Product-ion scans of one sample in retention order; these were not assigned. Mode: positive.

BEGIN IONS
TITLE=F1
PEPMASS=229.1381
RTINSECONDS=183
101.0591 70
111.0441 100
123.0807 5
129.0543 14
END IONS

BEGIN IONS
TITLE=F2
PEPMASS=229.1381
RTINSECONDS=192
101.0599 100
111.0439 83
129.0547 11
146.9739 5
END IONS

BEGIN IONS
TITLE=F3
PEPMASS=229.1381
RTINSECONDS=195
101.0595 81
111.0439 100
129.0545 13
146.9745 5
END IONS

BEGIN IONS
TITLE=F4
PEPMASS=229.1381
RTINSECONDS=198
101.0598 84
102.9678 4
111.0437 100
129.0549 13
END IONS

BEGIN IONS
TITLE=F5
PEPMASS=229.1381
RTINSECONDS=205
101.0595 83
111.0439 100
129.0525 10
146.9718 4
END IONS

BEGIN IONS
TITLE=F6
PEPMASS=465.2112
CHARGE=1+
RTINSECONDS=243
337.2124 2
419.2066 23
437.2147 3
438.2004 11
465.2118 100
END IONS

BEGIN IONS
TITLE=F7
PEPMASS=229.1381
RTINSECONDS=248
101.0596 100
101.9635 5
111.0438 90
129.0547 16
229.1347 5
END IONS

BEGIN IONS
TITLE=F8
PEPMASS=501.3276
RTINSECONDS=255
100.1117 3
182.1554 2
210.1487 20
215.1394 3
226.1888 4
228.1627 5
230.1372 4
255.1702 3
270.1812 5
272.1973 17
326.2074 4
327.2129 3
328.2550 2
337.2122 18
354.2398 10
382.2342 25
454.3128 5
501.3294 100
END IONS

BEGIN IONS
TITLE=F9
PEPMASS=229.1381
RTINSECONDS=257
101.0599 100
111.0440 81
129.0545 10
146.9760 5
229.1402 15
END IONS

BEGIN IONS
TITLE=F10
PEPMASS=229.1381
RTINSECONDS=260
101.0597 84
111.0443 100
129.0539 12
140.0462 4
229.1413 6
END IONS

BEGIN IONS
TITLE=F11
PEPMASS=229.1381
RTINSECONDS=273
101.0596 90
109.1038 5
111.0438 100
129.0545 19
END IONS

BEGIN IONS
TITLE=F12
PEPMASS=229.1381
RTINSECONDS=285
101.0594 100
111.0440 90
115.0500 9
129.0546 15
END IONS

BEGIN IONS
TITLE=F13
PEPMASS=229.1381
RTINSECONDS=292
101.0594 82
111.0441 100
129.0551 16
159.9850 3
229.1420 8
END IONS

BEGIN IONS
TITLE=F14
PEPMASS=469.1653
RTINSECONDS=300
293.0814 12
297.0770 6
305.0812 7
319.0940 32
321.0756 45
323.0895 12
331.0963 10
343.0956 24
345.1145 5
347.0926 23
365.1035 22
371.0876 13
389.1055 13
389.1367 6
405.1339 8
409.1281 38
423.1425 86
427.1385 45
433.1255 18
451.1387 100
END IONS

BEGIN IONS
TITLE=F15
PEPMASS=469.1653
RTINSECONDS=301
293.0826 12
319.0955 28
321.0755 28
321.1141 8
331.0966 7
343.0949 21
347.0924 20
361.1051 8
365.1008 21
371.0938 10
373.1085 7
377.1003 8
387.1228 12
389.1041 13
389.1367 12
405.1315 18
409.1292 34
415.1191 6
423.0130 6
423.1436 100
427.1394 26
428.0284 7
433.1293 12
451.1392 89
END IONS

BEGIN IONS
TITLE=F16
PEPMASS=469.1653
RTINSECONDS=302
293.0817 16
305.0810 5
319.0964 25
321.0750 20
323.0889 5
339.0838 6
343.0966 20
347.0906 12
361.1072 8
365.1011 18
371.0937 11
377.1036 8
387.1243 11
389.1023 10
389.1383 12
405.1357 22
407.1122 7
407.9882 13
409.1290 39
415.1171 7
423.0111 8
423.1436 100
427.1404 18
428.0146 9
433.1284 11
451.1388 72
END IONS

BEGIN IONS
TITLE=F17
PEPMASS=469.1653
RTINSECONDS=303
293.0812 11
319.0965 32
321.0756 16
321.1123 8
327.1017 4
331.0974 8
333.1119 5
339.0849 5
343.0955 19
347.0912 19
349.1069 4
361.1035 5
365.1036 17
371.0937 9
373.1066 3
377.1040 10
387.1203 12
389.0994 12
389.1388 14
391.1160 5
395.1132 6
405.1320 12
409.1290 28
415.1178 9
423.1440 100
427.1383 13
433.1309 11
451.1394 76
END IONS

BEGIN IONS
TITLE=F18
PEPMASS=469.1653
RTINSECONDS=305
293.0810 11
305.0805 6
319.0968 29
321.0755 7
321.1128 9
331.0976 6
333.1127 3
339.0872 3
343.0962 20
345.1131 4
347.0918 19
349.1063 3
351.0874 3
359.0926 3
361.1029 4
365.1029 21
369.1098 2
371.0929 8
371.1265 2
375.0861 2
377.1021 12
387.1229 11
389.1025 13
389.1387 15
391.1187 2
395.1124 6
405.1321 13
407.1144 5
409.1290 38
415.1183 5
423.1442 100
427.1402 13
433.1278 16
451.1383 71
END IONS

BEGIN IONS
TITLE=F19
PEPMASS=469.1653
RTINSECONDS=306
293.0805 13
305.0820 7
319.0966 30
321.0761 10
321.1111 9
323.0896 2
329.0791 3
331.0954 7
333.0772 2
333.1126 3
339.0876 2
343.0967 22
345.1125 8
347.0913 23
349.1060 3
351.0847 2
359.0939 3
361.1059 7
365.1017 22
371.0915 8
371.1296 2
373.1081 3
377.1020 17
387.1229 9
389.1027 13
389.1388 11
391.1192 4
395.1116 4
405.1332 15
407.1145 6
409.1281 31
415.1186 6
423.1434 100
427.1396 12
433.1294 14
451.1389 64
END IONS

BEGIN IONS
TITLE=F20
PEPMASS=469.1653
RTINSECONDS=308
293.0813 10
305.0811 12
319.0955 36
321.0761 20
321.1110 10
323.0941 3
329.0798 4
331.0969 7
343.0958 27
345.1121 7
347.0911 23
349.1071 3
359.0901 4
361.1073 6
361.1432 3
365.0829 2
365.1035 20
371.0912 13
377.1008 16
387.1211 11
389.1045 15
389.1380 15
391.1214 4
395.1131 3
405.1342 20
407.1125 9
409.1281 40
415.1165 6
423.1443 100
427.1378 13
433.1288 13
451.1052 2
451.1392 84
END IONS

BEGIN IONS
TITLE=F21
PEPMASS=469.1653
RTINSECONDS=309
293.0804 15
305.0813 8
319.0967 32
321.0760 11
321.1129 7
331.0985 4
339.0834 4
343.0974 19
345.1113 7
347.0921 17
349.1039 5
361.1041 5
363.1231 4
365.1034 17
371.0930 9
375.0867 5
377.1016 8
387.1231 11
389.1021 14
389.1389 17
395.1135 5
405.1321 14
409.1292 29
423.1440 100
427.1398 10
433.1301 15
451.1391 86
END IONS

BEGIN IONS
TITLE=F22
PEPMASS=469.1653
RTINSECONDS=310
293.0829 12
305.0790 5
319.0978 38
321.0770 29
321.1120 10
331.0983 16
339.0879 5
343.0958 18
347.0904 22
361.1093 9
365.1020 26
371.0903 9
373.1083 8
377.1011 15
380.0066 3
387.1213 15
389.1024 17
389.1362 10
391.1155 7
405.1323 21
409.1280 33
415.1192 8
423.1453 100
427.1394 12
433.1204 7
451.1117 14
451.1392 84
END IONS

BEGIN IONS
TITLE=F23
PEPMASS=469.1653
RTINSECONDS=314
170.1537 9
198.1488 100
210.1489 65
228.1610 17
255.1716 17
272.1974 49
296.2713 5
297.2562 22
314.2803 16
319.0960 26
321.0747 21
336.2271 15
337.2102 62
343.0957 31
347.0931 14
354.2368 34
377.1018 21
382.2345 38
387.1245 12
389.1029 8
391.1190 4
405.1323 9
409.1273 24
415.1179 9
423.1444 67
423.3302 10
424.3167 82
427.1377 11
433.1278 13
441.3416 10
451.1388 58
451.3304 12
END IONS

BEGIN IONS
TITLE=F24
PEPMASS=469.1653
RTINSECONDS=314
170.1538 10
182.1526 7
198.1484 100
209.1651 10
210.1489 45
228.1586 11
255.1704 22
272.1959 49
293.0807 10
297.2542 29
314.2793 8
319.0952 19
321.0760 19
331.0956 7
336.2280 13
337.2115 66
343.0969 19
347.0918 23
354.2397 26
361.1084 7
365.1010 20
371.0917 16
377.1005 25
382.2336 41
387.1189 15
389.1011 16
389.1424 7
409.1285 24
423.1431 92
423.3331 11
424.3176 52
427.1374 12
433.1285 21
451.1086 9
451.1390 52
451.3288 22
END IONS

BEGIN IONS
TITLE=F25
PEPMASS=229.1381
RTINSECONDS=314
101.0593 100
111.0434 98
129.0536 16
END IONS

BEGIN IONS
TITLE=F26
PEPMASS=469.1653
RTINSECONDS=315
170.1546 23
198.1483 100
209.1655 13
210.1494 81
227.1764 13
228.1601 15
244.2002 8
255.1709 28
272.1975 62
293.0798 12
297.2532 24
305.0817 11
319.0961 15
321.0755 13
321.1137 8
331.0968 9
336.2284 28
337.2118 77
343.1003 12
354.2385 45
361.1051 10
365.1043 7
377.0998 9
382.2321 47
389.1022 15
391.1186 11
405.1344 14
409.1280 26
423.1449 61
423.3361 4
424.3156 77
433.1296 22
451.1396 47
451.3267 30
END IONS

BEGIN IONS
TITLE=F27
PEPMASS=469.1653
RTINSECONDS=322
293.0810 8
305.0822 12
319.0985 30
321.0771 10
331.0962 8
343.0950 16
347.0887 19
365.1007 11
371.0927 10
377.0995 10
387.1210 16
389.1048 11
389.1368 5
405.1303 15
409.1293 25
423.1428 100
424.3169 5
427.1416 8
433.1232 14
451.1388 75
END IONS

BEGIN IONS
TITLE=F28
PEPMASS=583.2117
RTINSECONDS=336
331.0950 7
335.0931 6
349.1061 11
353.1062 5
359.0906 4
361.1097 5
367.1142 5
371.1086 4
373.1064 5
377.0990 7
379.1161 9
391.1148 6
395.1143 5
399.1214 6
417.1314 24
419.1499 6
429.1526 5
435.1437 91
451.1396 7
453.1545 100
469.1522 17
471.1638 10
523.1961 5
537.2019 7
547.1956 16
565.1641 4
565.2052 35
583.2140 70
END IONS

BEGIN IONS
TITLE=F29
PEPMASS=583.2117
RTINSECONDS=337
349.1065 13
367.1083 7
373.1085 5
379.1194 11
391.1153 12
417.1311 24
435.1436 70
437.1603 10
451.1388 20
453.1542 100
469.1488 24
471.1629 15
523.1876 11
537.2012 15
547.1977 11
565.2036 52
583.2132 98
END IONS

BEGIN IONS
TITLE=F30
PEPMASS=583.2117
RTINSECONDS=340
115.0752 5
293.0800 1
339.0896 3
347.0887 2
365.1006 4
387.1229 1
389.1018 5
391.1143 1
395.1092 2
405.1340 1
407.1108 2
415.1071 1
423.1455 7
433.1296 8
435.1416 3
451.1388 36
453.1526 4
469.1500 54
523.1963 7
537.2098 8
541.2088 3
565.2064 19
583.2182 100
END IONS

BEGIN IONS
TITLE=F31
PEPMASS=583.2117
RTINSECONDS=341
115.0753 6
319.0956 1
321.0765 1
339.0862 4
347.0931 2
365.1036 4
371.0927 1
387.1258 1
389.1033 4
395.1146 1
405.1342 2
407.1135 2
409.1278 2
415.1195 2
423.1443 9
427.1393 1
433.1290 8
451.1386 35
469.1497 53
523.1966 8
537.2110 9
541.2074 3
565.2066 15
583.2174 100
END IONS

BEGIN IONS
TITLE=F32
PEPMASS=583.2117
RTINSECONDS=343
115.0752 6
293.0817 1
319.0943 1
321.0764 1
339.0843 4
343.0964 1
347.0919 2
365.1020 3
371.0886 1
387.1216 1
389.1042 3
405.1326 2
407.1136 1
409.1264 1
415.1162 2
423.1437 8
427.1395 2
433.1280 7
451.1385 35
453.1537 1
469.1490 49
523.1965 8
537.2119 7
541.2059 4
565.2067 15
583.2174 100
END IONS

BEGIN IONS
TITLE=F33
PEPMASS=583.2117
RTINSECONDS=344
115.0748 10
339.0823 2
347.0928 2
405.1353 3
417.1357 2
423.1444 5
433.1255 3
451.1390 24
469.1483 46
523.1947 5
537.2074 7
541.2116 4
565.1678 3
565.2060 16
583.2164 100
END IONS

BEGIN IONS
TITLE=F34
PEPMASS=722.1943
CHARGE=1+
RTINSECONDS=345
111.0443 2
130.0498 5
617.1436 11
634.1696 3
635.1609 14
676.1852 9
704.1799 62
722.2037 100
END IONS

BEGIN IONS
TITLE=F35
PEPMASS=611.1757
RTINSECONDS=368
111.0444 4
139.0743 3
367.0814 8
385.0766 2
389.1020 17
397.0921 3
407.1119 4
421.0901 6
463.1418 5
485.1392 2
507.1312 9
511.1235 3
533.1445 10
551.1557 59
565.1529 6
565.1739 3
567.1452 2
575.1551 2
593.1661 17
611.1694 100
END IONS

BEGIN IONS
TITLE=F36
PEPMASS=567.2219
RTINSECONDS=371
115.0753 8
305.0814 4
323.0953 2
373.1077 3
391.1209 4
417.1323 5
435.1427 15
453.1540 58
567.2221 100
END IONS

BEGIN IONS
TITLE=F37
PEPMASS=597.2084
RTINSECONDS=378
111.0438 33
195.1003 7
197.0832 8
325.0733 15
347.0903 17
351.0862 19
361.1056 19
365.1030 22
371.0942 14
377.1004 22
389.1021 69
405.1024 10
407.1122 26
415.1152 26
433.1269 29
451.1391 12
485.1441 16
497.1433 15
499.1404 24
519.1652 12
533.1801 38
535.1601 6
537.1758 21
551.1950 18
561.1768 87
579.1859 100
END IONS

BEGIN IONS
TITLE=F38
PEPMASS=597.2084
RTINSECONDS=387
111.0442 22
129.0535 6
141.0535 7
305.0835 5
335.0913 6
347.0943 10
361.1097 5
363.1231 5
365.1031 14
377.1001 7
379.1207 10
385.0900 3
387.1217 9
389.1016 15
391.1190 12
405.1333 14
407.1126 13
415.1146 4
421.1264 4
423.1396 6
425.1275 11
429.1308 5
433.1285 23
447.1448 8
451.1380 16
465.1538 24
483.1656 100
517.1496 9
533.1790 30
537.1767 14
543.1760 4
551.1943 26
561.1762 45
579.1861 60
579.2225 14
END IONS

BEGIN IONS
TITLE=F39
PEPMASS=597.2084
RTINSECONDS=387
111.0439 20
129.0539 3
141.0532 4
319.0943 3
335.0922 7
347.0888 6
351.0890 8
359.0899 3
361.1074 4
365.1027 12
377.1004 7
387.1204 4
389.1043 6
391.1183 7
395.1137 6
405.1353 9
407.1112 11
421.1250 4
423.1451 3
425.1223 8
429.1365 4
433.1279 14
447.1498 5
451.1384 14
465.1533 19
469.1509 7
483.1649 100
517.1514 6
533.1803 20
535.1634 4
537.1738 15
543.1663 4
551.1908 23
561.1763 34
579.1850 56
579.2210 26
END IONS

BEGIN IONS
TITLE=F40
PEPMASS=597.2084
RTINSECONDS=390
111.0450 9
141.0532 12
335.0925 10
347.0900 6
365.1022 14
377.0971 4
379.1216 5
387.1208 5
389.1035 8
407.1113 8
415.1200 5
421.1290 5
423.1469 4
433.1272 12
447.1426 5
451.1422 7
465.1549 23
469.1492 6
475.1413 3
483.1648 100
533.1769 12
537.1739 8
551.1892 8
561.1766 50
579.1865 53
579.2179 13
END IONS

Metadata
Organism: Streptomyces sp. MBT84
Acquired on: Shimadzu 9030 QTOF mass spectrometer
Preparation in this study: Agar extracted with ethyl acetate, dissolved in MeOH; Shimadzu Nexera UPLC with HSS C18 column, 0.1% formic acid water/acetonitrile gradient, Shimadzu 9030 QTOF, ESI positive, data-dependent MS/MS.
Sample: dose: 100 µM; treatment: catechol; medium: minimal medium agar with 1% glycerol, 0.5% mannitol, 25 mM TES; material: agar culture extract; time: 5 days
Data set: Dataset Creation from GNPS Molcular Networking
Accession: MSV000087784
